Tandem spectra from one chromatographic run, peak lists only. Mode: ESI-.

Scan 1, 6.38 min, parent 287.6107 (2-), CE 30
55.718,"0.01"
59.540,"0.01"
63.625,"0.01"
91.455,"0.01"
96.958,"0.36"
225.694,"0.01"
287.611,"1.00"
341.515,"0.01"
478.264,"0.19"
519.105,"0.01"

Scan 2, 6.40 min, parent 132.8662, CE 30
65.087,"0.01"
132.866,"1.00"

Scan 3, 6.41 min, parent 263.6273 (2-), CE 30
74.023,"0.55"
96.958,"0.09"
98.177,"0.06"
104.310,"0.07"
170.784,"0.06"
194.090,"0.06"
199.209,"0.05"
263.627,"1.00"
385.011,"0.06"
453.229,"0.33"

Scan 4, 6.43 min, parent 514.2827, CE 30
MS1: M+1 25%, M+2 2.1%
63.968,"0.01"
173.044,"0.05"
179.034,"0.01"
304.196,"0.01"
514.282,"1.00"

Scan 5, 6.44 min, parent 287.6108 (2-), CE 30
96.959,"0.55"
287.611,"1.00"
478.262,"0.28"

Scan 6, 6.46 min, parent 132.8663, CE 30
85.047,"0.01"
117.327,"0.01"
131.151,"0.01"
132.866,"1.00"

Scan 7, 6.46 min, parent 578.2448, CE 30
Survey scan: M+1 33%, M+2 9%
498.288,"1.00"

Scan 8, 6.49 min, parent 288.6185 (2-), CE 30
56.250,"0.01"
96.959,"0.12"
114.348,"0.01"
173.045,"0.01"
199.275,"0.03"
288.618,"1.00"
291.618,"0.01"
351.683,"0.01"
480.278,"0.06"
577.217,"0.01"

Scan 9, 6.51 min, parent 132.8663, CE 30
66.019,"0.01"
71.091,"0.01"
72.028,"0.01"
132.866,"1.00"

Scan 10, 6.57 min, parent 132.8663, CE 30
132.866,"1.00"

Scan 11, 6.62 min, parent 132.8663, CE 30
90.858,"0.01"
132.866,"1.00"

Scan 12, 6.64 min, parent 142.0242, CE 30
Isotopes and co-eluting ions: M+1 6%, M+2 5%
51.954,"0.86"
65.529,"0.92"
131.813,"1.00"

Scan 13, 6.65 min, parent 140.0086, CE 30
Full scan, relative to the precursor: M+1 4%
75.244,"0.11"
81.943,"0.10"
97.003,"1.00"

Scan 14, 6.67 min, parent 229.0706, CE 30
97.003,"0.19"
98.006,"0.14"
114.029,"0.07"
139.038,"1.00"
140.008,"0.11"
141.013,"0.14"
142.024,"0.24"
143.029,"0.32"
186.033,"0.11"
229.070,"0.80"

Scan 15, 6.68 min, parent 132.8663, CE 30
65.071,"0.01"
99.878,"0.01"
110.988,"0.01"
132.866,"1.00"

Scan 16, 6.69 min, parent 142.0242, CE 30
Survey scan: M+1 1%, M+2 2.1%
61.176,"0.85"
71.023,"1.00"
88.666,"0.81"
96.356,"0.94"
114.417,"0.93"

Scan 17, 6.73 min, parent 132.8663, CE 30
55.994,"0.01"
107.981,"0.01"
132.866,"1.00"

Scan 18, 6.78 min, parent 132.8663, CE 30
51.842,"0.01"
53.770,"0.01"
55.064,"0.01"
61.567,"0.01"
86.884,"0.01"
132.866,"1.00"

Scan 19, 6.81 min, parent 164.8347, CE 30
75.007,"0.01"
121.028,"0.03"
136.930,"0.01"
164.835,"1.00"

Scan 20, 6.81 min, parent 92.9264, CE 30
50.350,"0.07"
50.731,"0.07"
52.769,"0.06"
58.320,"0.08"
92.926,"1.00"

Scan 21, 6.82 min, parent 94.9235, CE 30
68.082,"0.06"
72.097,"0.06"
76.969,"0.08"
94.924,"1.00"

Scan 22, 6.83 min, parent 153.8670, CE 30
69.998,"0.01"
153.867,"1.00"

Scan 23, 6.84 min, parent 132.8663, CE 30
115.919,"0.01"
132.866,"1.00"

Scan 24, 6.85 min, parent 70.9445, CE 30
62.017,"0.93"
64.590,"0.86"
70.944,"1.00"

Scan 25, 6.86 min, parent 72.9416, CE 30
52.048,"0.87"
53.048,"1.00"

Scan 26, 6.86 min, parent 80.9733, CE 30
53.980,"0.86"
60.642,"0.88"
63.897,"1.00"
65.322,"0.98"

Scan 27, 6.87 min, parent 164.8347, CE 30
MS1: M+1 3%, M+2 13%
53.961,"0.01"
121.998,"0.01"
164.835,"1.00"

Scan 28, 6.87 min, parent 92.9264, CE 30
61.191,"0.08"
79.350,"0.07"
92.926,"1.00"

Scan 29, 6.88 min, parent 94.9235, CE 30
76.969,"0.20"
81.881,"0.12"
94.924,"1.00"

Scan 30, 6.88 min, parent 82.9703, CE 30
66.958,"1.00"

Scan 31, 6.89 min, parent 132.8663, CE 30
61.074,"0.02"
70.001,"0.01"
115.919,"0.10"
132.866,"1.00"

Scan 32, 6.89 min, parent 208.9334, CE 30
51.797,"0.50"
57.574,"0.46"
67.618,"0.52"
77.012,"0.52"
90.435,"0.52"
94.028,"0.62"
105.409,"0.52"
201.515,"1.00"

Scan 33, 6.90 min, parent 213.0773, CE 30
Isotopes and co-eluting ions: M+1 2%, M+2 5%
55.971,"0.01"
63.961,"0.06"
64.969,"0.14"
147.100,"0.02"
149.115,"0.10"
154.044,"0.02"
163.088,"0.01"
177.902,"0.06"
213.077,"1.00"

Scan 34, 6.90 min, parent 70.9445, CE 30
50.442,"0.94"
66.444,"1.00"

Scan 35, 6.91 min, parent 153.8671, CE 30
76.082,"0.01"
153.867,"1.00"

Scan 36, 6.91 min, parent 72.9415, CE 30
52.553,"1.00"

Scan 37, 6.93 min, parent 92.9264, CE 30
51.946,"0.03"
81.631,"0.03"
92.926,"1.00"

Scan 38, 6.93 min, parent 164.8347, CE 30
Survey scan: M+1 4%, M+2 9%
75.007,"0.01"
164.835,"1.00"

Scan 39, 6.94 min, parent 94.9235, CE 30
75.233,"0.05"
76.968,"0.09"
94.923,"1.00"

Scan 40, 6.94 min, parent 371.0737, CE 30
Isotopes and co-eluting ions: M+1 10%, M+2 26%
117.902,"0.07"
146.085,"0.07"
154.169,"0.07"
161.045,"0.64"
191.000,"0.07"
191.055,"1.00"

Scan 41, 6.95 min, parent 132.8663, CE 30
73.320,"0.01"
86.102,"0.01"
94.663,"0.01"
132.866,"1.00"

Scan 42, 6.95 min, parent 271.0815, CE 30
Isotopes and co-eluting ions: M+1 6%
78.076,"0.03"
85.028,"0.04"
93.033,"0.16"
95.105,"0.03"
109.028,"0.06"
111.044,"0.03"
173.044,"0.06"
271.082,"1.00"

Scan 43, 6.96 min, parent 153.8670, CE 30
64.729,"0.01"
86.382,"0.02"
91.645,"0.01"
97.413,"0.01"
99.136,"0.01"
104.271,"0.01"
104.489,"0.01"
120.650,"0.01"
153.867,"1.00"

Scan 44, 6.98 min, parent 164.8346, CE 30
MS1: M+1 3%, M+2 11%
75.007,"0.01"
115.078,"0.01"
121.028,"0.05"
132.850,"0.01"
138.863,"0.01"
148.047,"0.05"
164.835,"1.00"

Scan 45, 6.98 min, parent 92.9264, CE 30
92.926,"1.00"

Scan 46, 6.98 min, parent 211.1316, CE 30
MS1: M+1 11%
73.014,"0.13"
74.020,"0.03"
75.029,"0.12"
76.036,"0.21"
120.074,"0.42"
121.080,"0.32"
149.109,"0.12"
150.115,"0.03"
167.141,"0.22"
211.131,"1.00"

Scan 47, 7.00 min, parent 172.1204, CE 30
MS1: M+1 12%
73.014,"0.34"
93.033,"0.02"
128.876,"0.03"
154.087,"1.00"
154.945,"0.02"
172.120,"0.98"

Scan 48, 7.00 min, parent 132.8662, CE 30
104.973,"0.01"
114.767,"0.01"
132.866,"1.00"

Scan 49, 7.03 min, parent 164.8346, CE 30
61.472,"0.12"
79.322,"0.11"
136.338,"0.13"
143.630,"0.12"
148.047,"1.00"

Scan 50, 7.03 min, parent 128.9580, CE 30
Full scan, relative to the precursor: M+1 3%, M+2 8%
66.073,"0.80"
81.377,"0.83"
100.016,"1.00"

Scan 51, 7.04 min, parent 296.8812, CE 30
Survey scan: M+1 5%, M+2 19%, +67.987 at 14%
53.377,"0.03"
70.252,"0.04"
79.749,"0.04"
81.046,"0.04"
128.958,"1.00"
134.375,"0.04"
247.848,"0.04"

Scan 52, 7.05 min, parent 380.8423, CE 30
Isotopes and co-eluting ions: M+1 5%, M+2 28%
54.168,"0.03"
60.206,"0.04"
62.119,"0.03"
128.958,"1.00"
185.386,"0.04"
198.335,"0.16"
261.711,"0.03"

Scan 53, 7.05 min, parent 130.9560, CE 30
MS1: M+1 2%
50.974,"0.96"
121.106,"1.00"

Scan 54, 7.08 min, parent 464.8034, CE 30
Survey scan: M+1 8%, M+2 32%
128.958,"1.00"
197.091,"0.10"
197.112,"0.08"
304.219,"0.03"

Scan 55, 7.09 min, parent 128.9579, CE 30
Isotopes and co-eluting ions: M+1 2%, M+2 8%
65.565,"0.81"
79.417,"0.90"
79.898,"0.97"
83.532,"0.88"
90.754,"0.84"
108.654,"0.83"
113.333,"1.00"

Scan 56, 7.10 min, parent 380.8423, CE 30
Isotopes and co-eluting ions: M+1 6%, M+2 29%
57.735,"0.03"
65.053,"0.03"
67.096,"0.03"
76.387,"0.03"
123.605,"0.03"
128.958,"1.00"
198.327,"0.16"

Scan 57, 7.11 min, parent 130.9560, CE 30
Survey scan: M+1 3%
66.268,"0.91"
82.188,"1.00"

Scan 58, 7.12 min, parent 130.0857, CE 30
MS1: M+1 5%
57.026,"0.03"
59.341,"0.03"
67.645,"0.04"
88.950,"0.03"
112.755,"0.03"
130.086,"1.00"

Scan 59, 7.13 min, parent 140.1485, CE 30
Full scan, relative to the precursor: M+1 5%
51.357,"0.08"
70.261,"0.08"
80.680,"0.08"
89.210,"0.08"
133.192,"0.08"
138.169,"0.08"
140.148,"1.00"

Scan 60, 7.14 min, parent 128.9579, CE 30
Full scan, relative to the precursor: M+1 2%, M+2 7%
51.996,"0.76"
54.991,"0.76"
75.942,"0.81"
77.945,"0.86"
79.096,"0.91"
80.979,"0.84"
81.030,"1.00"
85.057,"0.82"
86.993,"0.97"
122.062,"0.79"

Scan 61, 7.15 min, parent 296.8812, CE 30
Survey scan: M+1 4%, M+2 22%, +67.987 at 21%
52.635,"0.08"
61.565,"0.08"
77.487,"0.09"
85.315,"0.08"
128.958,"1.00"
161.409,"0.09"
199.486,"0.37"

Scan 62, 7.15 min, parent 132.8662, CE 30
51.971,"0.03"
52.628,"0.02"
63.674,"0.02"
79.842,"0.02"
94.426,"0.02"
132.866,"1.00"

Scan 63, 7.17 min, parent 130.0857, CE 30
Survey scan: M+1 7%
79.454,"0.14"
84.393,"0.13"
119.594,"0.13"
130.086,"1.00"

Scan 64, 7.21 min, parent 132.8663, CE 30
59.400,"0.01"
91.225,"0.01"
104.944,"0.01"
132.866,"1.00"

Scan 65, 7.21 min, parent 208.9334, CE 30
63.998,"0.73"
84.056,"0.82"
118.978,"0.71"
142.120,"1.00"

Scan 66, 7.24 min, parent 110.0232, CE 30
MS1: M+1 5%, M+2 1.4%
66.033,"0.10"
92.801,"0.07"
98.018,"0.07"
110.023,"1.00"

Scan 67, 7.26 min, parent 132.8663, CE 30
52.138,"0.01"
132.866,"1.00"

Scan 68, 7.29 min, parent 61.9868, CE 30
54.970,"0.01"
61.987,"1.00"

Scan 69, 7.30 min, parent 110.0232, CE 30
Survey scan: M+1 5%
78.832,"0.15"
91.444,"0.16"
110.023,"1.00"

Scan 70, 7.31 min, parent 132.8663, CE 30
51.029,"0.02"
56.969,"0.02"
62.931,"0.02"
71.012,"0.02"
132.866,"1.00"

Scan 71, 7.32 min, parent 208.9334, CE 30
85.981,"0.96"
88.402,"0.97"
108.615,"0.90"
113.519,"0.96"
203.787,"1.00"

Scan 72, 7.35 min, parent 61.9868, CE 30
50.956,"0.01"
61.987,"1.00"

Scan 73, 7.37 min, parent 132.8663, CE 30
51.033,"0.02"
69.973,"0.02"
132.866,"1.00"

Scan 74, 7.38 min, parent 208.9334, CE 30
76.107,"0.81"
79.051,"0.81"
89.079,"0.81"
104.885,"0.79"
106.048,"0.97"
143.121,"0.78"
145.077,"1.00"
157.157,"0.84"
175.828,"0.80"
202.197,"0.79"

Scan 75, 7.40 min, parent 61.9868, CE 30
61.987,"1.00"

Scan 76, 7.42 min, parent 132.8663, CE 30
53.890,"0.02"
60.422,"0.02"
68.834,"0.02"
71.012,"0.03"
75.189,"0.02"
75.206,"0.02"
99.943,"0.02"
105.213,"0.02"
132.866,"1.00"

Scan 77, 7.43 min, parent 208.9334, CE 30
56.515,"0.77"
59.281,"0.86"
64.224,"0.80"
78.330,"0.86"
103.908,"0.76"
115.080,"0.82"
132.606,"1.00"
157.989,"0.77"
178.359,"0.90"
202.468,"0.95"

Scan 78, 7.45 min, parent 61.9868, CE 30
61.987,"1.00"

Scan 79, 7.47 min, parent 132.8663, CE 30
63.002,"0.02"
71.012,"0.02"
75.906,"0.02"
132.866,"1.00"

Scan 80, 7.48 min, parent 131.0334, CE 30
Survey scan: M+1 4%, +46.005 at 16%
56.387,"0.17"
85.028,"1.00"
107.703,"0.21"
131.033,"0.26"

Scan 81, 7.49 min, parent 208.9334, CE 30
147.044,"0.14"
153.018,"0.17"
165.055,"0.20"
172.956,"0.15"
181.049,"1.00"
191.035,"0.14"

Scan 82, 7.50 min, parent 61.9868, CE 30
61.987,"1.00"

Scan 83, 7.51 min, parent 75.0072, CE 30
51.820,"0.04"
52.777,"0.04"
75.007,"1.00"

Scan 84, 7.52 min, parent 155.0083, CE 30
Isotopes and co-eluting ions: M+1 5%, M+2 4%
111.018,"1.00"

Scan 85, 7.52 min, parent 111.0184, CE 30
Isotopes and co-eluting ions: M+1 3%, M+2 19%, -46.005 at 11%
56.032,"0.10"
67.028,"0.10"
71.930,"0.09"
94.035,"0.08"
111.018,"1.00"

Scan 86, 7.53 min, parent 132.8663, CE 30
71.012,"0.04"
79.635,"0.03"
92.760,"0.03"
110.276,"0.02"
132.866,"1.00"

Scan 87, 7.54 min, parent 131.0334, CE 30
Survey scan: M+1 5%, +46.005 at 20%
50.868,"0.17"
53.668,"0.16"
59.115,"0.19"
62.443,"0.17"
85.028,"1.00"
88.653,"0.18"
131.034,"0.34"

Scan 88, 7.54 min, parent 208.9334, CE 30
50.447,"0.86"
60.741,"0.85"
81.585,"1.00"
109.461,"0.96"
122.253,"0.96"
151.305,"0.87"

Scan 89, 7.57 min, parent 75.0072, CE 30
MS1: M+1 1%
51.567,"0.04"
75.007,"1.00"

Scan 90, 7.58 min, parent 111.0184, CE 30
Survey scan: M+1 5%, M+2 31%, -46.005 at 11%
94.071,"0.43"
97.926,"0.44"
108.057,"0.44"
111.018,"1.00"

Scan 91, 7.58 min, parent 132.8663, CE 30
53.017,"0.02"
53.274,"0.02"
69.938,"0.02"
81.534,"0.03"
132.866,"1.00"

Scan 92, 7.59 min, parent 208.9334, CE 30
50.922,"0.97"
53.878,"0.89"
57.731,"0.86"
58.227,"0.91"
63.389,"0.91"
69.774,"0.91"
80.118,"1.00"
90.184,"1.00"
131.862,"1.00"

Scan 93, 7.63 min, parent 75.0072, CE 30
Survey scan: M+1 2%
51.809,"0.04"
59.324,"0.05"
61.905,"0.04"
62.458,"0.05"
75.007,"1.00"

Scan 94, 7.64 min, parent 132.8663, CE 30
71.012,"0.04"
123.948,"0.03"
132.866,"1.00"

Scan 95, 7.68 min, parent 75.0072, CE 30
50.096,"0.03"
72.991,"0.04"
75.007,"1.00"

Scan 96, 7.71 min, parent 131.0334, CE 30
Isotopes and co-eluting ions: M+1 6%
57.033,"0.15"
85.028,"1.00"
93.030,"0.07"
131.034,"0.41"

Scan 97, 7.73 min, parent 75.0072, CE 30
59.282,"0.03"
72.992,"0.05"
75.007,"1.00"

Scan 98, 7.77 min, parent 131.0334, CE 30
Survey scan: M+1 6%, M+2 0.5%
50.383,"0.07"
57.033,"0.12"
62.157,"0.07"
67.465,"0.07"
85.028,"1.00"
88.774,"0.06"
98.845,"0.09"
131.034,"0.39"

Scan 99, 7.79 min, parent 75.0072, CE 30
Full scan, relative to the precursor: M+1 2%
57.376,"0.04"
61.171,"0.05"
75.007,"1.00"

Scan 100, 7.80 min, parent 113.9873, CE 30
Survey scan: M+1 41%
53.585,"0.87"
61.644,"0.79"
64.198,"0.82"
84.896,"1.00"
104.448,"0.95"

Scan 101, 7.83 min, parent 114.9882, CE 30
53.018,"1.00"
54.826,"0.96"
83.353,"0.93"
91.593,"0.89"
105.991,"0.91"

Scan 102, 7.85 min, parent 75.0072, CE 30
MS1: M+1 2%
65.670,"0.04"
71.599,"0.04"
75.007,"1.00"

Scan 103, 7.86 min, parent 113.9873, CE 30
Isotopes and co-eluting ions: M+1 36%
56.984,"0.99"
63.205,"0.96"
73.513,"0.97"
88.913,"1.00"

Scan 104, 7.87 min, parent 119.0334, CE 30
51.797,"0.15"
59.012,"1.00"
71.012,"0.29"
111.733,"0.19"

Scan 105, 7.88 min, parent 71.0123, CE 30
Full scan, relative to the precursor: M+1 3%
51.743,"0.61"
53.591,"0.55"
71.012,"1.00"

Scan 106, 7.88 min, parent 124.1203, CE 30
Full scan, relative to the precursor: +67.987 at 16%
52.556,"0.12"
53.566,"0.14"
74.705,"0.12"
79.007,"0.12"
124.120,"1.00"

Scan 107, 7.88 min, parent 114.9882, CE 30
71.307,"1.00"

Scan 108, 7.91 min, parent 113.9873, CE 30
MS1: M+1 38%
96.411,"1.00"
98.745,"0.98"

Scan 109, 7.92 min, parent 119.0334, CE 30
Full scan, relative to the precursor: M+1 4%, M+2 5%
59.012,"1.00"
71.012,"0.45"
78.934,"0.12"
92.935,"0.14"

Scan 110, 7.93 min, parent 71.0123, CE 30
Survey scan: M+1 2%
52.454,"0.46"
53.646,"0.41"
59.044,"0.45"
63.810,"0.44"
65.555,"0.46"
71.012,"1.00"

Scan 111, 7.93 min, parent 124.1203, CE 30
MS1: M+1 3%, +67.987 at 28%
52.022,"0.09"
53.832,"0.09"
65.090,"0.09"
72.144,"0.09"
96.463,"0.10"
124.121,"1.00"

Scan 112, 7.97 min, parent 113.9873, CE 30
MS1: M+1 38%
56.543,"0.86"
62.714,"1.00"
86.781,"0.91"

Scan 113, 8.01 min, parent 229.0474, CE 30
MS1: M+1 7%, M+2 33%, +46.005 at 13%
63.720,"0.54"
120.516,"0.55"
145.926,"0.56"
161.045,"1.00"
185.551,"0.64"
201.447,"0.74"

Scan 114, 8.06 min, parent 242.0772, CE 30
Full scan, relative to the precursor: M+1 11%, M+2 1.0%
70.028,"0.18"
74.023,"0.33"
82.028,"0.15"
123.055,"0.08"
124.040,"0.16"
141.065,"0.82"
167.045,"0.75"
180.077,"0.09"
198.087,"0.68"
242.078,"1.00"

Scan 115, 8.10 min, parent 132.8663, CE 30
57.033,"0.14"
87.044,"0.41"
132.866,"1.00"

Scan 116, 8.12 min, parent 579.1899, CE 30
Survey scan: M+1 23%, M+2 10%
199.056,"0.12"
199.082,"0.32"
283.176,"0.18"
309.157,"0.38"
407.204,"0.28"
409.219,"1.00"
439.228,"0.20"
441.190,"0.50"
471.201,"0.34"
579.190,"0.63"

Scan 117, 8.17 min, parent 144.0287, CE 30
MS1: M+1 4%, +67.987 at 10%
56.736,"0.14"
63.700,"0.12"
63.734,"0.15"
77.549,"0.12"
144.029,"1.00"

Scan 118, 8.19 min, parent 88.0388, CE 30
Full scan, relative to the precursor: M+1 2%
52.222,"0.04"
64.625,"0.05"
77.541,"0.04"
88.039,"1.00"

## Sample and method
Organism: Homo sapiens
Mass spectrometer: Thermo Q Exactive Plus Orbitrap
Preparation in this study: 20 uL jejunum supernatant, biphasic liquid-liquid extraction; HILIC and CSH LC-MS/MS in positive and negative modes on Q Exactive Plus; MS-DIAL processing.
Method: HILIC, negative mode
Material: jejunum lumen supernatant
Time: time point 14
Sample: factor: Time point 14
Study: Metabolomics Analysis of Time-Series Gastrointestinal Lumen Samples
